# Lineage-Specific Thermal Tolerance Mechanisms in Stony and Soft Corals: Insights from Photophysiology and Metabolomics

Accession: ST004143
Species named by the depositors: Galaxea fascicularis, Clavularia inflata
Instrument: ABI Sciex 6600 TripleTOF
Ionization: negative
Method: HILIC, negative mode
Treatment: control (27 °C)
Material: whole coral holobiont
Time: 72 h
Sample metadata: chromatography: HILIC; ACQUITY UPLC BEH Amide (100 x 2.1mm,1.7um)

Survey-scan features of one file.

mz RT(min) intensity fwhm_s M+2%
434.092 1.57 3.6e3 13 -
1019.565 1.57 3.3e3 5 -
75.009 1.58 2.9e4 26 -
487.289 1.58 2.1e4 9 -
525.133 1.58 6.6e3 10 -
265.056 1.59 9.5e3 24 -
267.098 1.59 8.8e3 18 -
356.113 1.59 5.0e3 14 -
863.556 1.59 4.6e3 12 -
280.052 1.59 4.5e3 29 -
368.215 1.59 4.3e3 9 -
402.146 1.59 4.0e3 5 -
479.127 1.59 2.7e3 7 -
589.285 1.60 4.0e4 9 -
243.018 1.60 1.5e4 16 -
521.251 1.60 1.4e4 9 -
567.304 1.60 1.2e4 7 -
230.067 1.60 1.0e4 28 -
122.975 1.60 8.5e3 54 -
157.012 1.60 5.6e3 17 -
363.180 1.60 5.6e3 34 -
380.110 1.60 5.4e3 52 -
570.193 1.60 3.9e3 13 -
483.160 1.60 3.8e3 9 -
285.068 1.60 3.5e3 10 -
499.267 1.60 3.5e3 6 -
485.274 1.61 2.9e4 9 -
1061.567 1.61 2.7e4 25 26
748.528 1.61 2.4e4 22 -
545.291 1.61 2.4e4 5 -
463.292 1.61 9.9e3 9 -
114.936 1.61 9.8e3 76 -
523.307 1.61 8.3e3 8 -
664.362 1.61 6.6e3 14 -
448.282 1.61 6.4e3 9 -
257.059 1.61 5.1e3 28 -
284.267 1.61 3.6e3 16 -
907.546 1.61 3.5e3 12 -
1033.538 1.61 3.4e3 16 -
394.229 1.61 2.5e3 5 -
345.170 1.61 2.3e3 5 -
387.136 1.63 1.4e4 18 -
994.539 1.63 9.6e3 44 -
587.269 1.63 5.4e3 11 -
1060.556 1.63 5.3e3 25 -
601.289 1.63 5.2e3 9 -
446.121 1.63 4.3e3 17 -
543.281 1.63 3.9e3 7 -
238.070 1.63 3.1e3 9 -
582.208 1.63 2.9e3 11 -
330.082 1.64 3.1e3 9 -
1013.566 1.64 2.4e3 6 -
266.150 1.65 1.1e4 75 -
391.135 1.65 6.2e3 14 -
543.278 1.65 4.2e3 8 -
227.201 1.65 3.0e3 16 -
201.149 1.66 1.8e4 5 -
228.049 1.66 1.8e4 19 -
345.093 1.66 1.2e4 11 -
260.077 1.66 7.0e3 28 -
277.144 1.66 4.8e3 10 -
277.061 1.66 4.6e3 7 -
256.236 1.66 3.9e3 80 -
281.249 1.66 2.5e3 9 -
366.198 1.66 2.5e3 8 -
241.083 1.67 2.8e4 10 -
383.207 1.67 1.5e4 6 -
624.429 1.67 1.4e4 19 -
993.535 1.67 1.1e4 28 -
219.051 1.67 1.0e4 51 -
1059.553 1.67 8.3e3 25 -
353.097 1.67 8.0e3 32 -
667.332 1.67 7.1e3 10 -
267.145 1.67 5.9e3 28 -
197.082 1.67 5.4e3 8 -
295.154 1.67 5.2e3 12 -
623.345 1.67 4.7e3 8 -
340.150 1.67 4.7e3 20 -
295.111 1.67 4.4e3 6 -
230.013 1.67 4.3e3 25 -
563.321 1.67 4.2e3 6 -
746.512 1.67 4.0e3 16 -
172.098 1.67 3.9e3 22 -
403.129 1.67 3.7e3 9 -
974.598 1.67 3.4e3 9 -
224.092 1.67 3.2e3 7 -
356.117 1.67 3.1e3 4 -
712.197 1.67 3.1e3 16 -
194.045 1.67 2.9e3 21 -
237.087 1.67 2.8e3 18 -
177.039 1.67 2.7e3 43 -
793.538 1.67 2.6e3 4 -
203.056 1.67 2.5e3 6 -
721.500 1.68 1.2e4 12 -
600.301 1.68 6.5e3 10 -
377.155 1.68 4.1e3 56 -
144.103 1.68 3.1e3 8 -
96.960 1.68 3.0e3 8 -
459.198 1.68 3.0e3 5 -
930.606 1.68 2.6e3 6 -
